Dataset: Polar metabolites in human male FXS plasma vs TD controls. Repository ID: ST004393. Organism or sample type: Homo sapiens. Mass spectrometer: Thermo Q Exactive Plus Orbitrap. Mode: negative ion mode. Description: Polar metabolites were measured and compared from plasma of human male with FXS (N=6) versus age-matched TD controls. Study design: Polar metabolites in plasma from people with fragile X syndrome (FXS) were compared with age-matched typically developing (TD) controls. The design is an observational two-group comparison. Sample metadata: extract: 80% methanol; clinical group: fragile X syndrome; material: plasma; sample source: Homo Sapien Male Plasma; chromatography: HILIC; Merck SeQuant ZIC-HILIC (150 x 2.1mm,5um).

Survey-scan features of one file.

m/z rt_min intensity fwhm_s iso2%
172.957 11.58 1.6e7 19 -
94.979 11.60 2.4e7 13 -
128.034 11.67 1.1e6 117 -
132.056 11.75 1.8e6 95 -
131.034 11.91 9.1e5 12 -
94.979 12.08 2.3e7 6 -
172.957 12.16 1.7e7 30 -
173.957 12.16 1.7e6 69 -
310.902 12.16 1.1e6 132 -
94.979 12.28 2.5e7 16 -
76.969 12.42 5.9e6 6 -
94.979 12.45 2.4e7 9 -
172.957 12.45 1.8e7 39 -
154.946 12.45 7.3e6 135 -
232.924 12.45 3.9e6 126 -
173.957 12.49 1.9e6 39 -
192.087 12.49 1.0e6 117 -
96.976 12.49 9.2e5 169 -
319.064 12.52 1.1e6 17 -
145.097 12.54 6.8e6 20 -
94.979 12.59 2.3e7 9 -
94.979 12.86 2.3e7 9 -
173.957 12.90 1.8e6 26 -
173.103 13.02 2.1e6 20 -
76.969 13.05 5.8e6 12 -
94.979 13.07 2.3e7 13 -
76.969 13.24 5.6e6 7 -
76.969 13.43 5.5e6 13 -
94.979 13.48 2.2e7 10 -
112.936 13.53 1.4e6 13 -
94.979 13.58 2.3e7 13 -
76.969 13.58 5.7e6 13 -
131.035 13.65 1.0e6 6 -
172.957 13.68 1.1e7 29 -
76.969 13.72 5.7e6 12 -
94.979 13.75 2.3e7 13 -
172.957 13.75 1.2e7 4 -
131.035 13.75 8.4e5 6 -
91.029 13.87 9.6e5 68 -
254.982 13.94 2.2e6 13 -
172.957 13.96 1.3e7 14 -
94.979 13.99 2.4e7 6 -
76.969 14.04 5.7e6 13 -
172.957 14.06 1.3e7 13 -
173.957 14.06 1.4e6 25 -
94.979 14.13 2.3e7 10 -
154.946 14.21 5.4e6 23 -
76.969 14.25 5.6e6 14 -
173.957 14.33 1.4e6 17 -
131.035 14.38 9.2e5 6 -
94.979 14.42 2.3e7 12 -
76.969 14.42 5.7e6 13 -
172.957 14.52 1.4e7 20 -
154.946 14.54 5.6e6 19 -
94.979 14.64 2.2e7 13 -
76.969 14.64 5.7e6 28 -
172.957 14.67 1.4e7 9 -
94.979 14.93 2.3e7 12 -
131.035 15.00 9.4e5 7 -
76.969 15.05 5.4e6 9 -
173.957 15.05 1.5e6 120 -
106.040 15.12 6.8e6 14 -
134.046 15.12 5.6e6 227 -
76.969 15.15 5.1e6 4 -
154.946 15.22 5.3e6 6 -
76.969 15.27 5.1e6 23 -
94.979 15.32 2.2e7 13 -
131.035 15.41 8.4e5 7 -
94.979 15.49 2.2e7 9 -
94.979 15.61 2.1e7 12 -
94.992 15.66 1.0e6 28 -
76.969 15.75 5.0e6 7 -
94.992 15.75 9.9e5 6 -
76.969 15.82 5.1e6 14 -
94.979 15.87 2.1e7 13 -
134.046 15.90 5.9e6 55 -
484.880 15.97 8.9e5 110 -
94.979 16.07 2.2e7 10 -
131.035 16.24 9.3e5 9 -
76.969 16.31 4.9e6 6 -
94.979 16.33 2.1e7 7 -
94.979 16.45 2.0e7 6 -
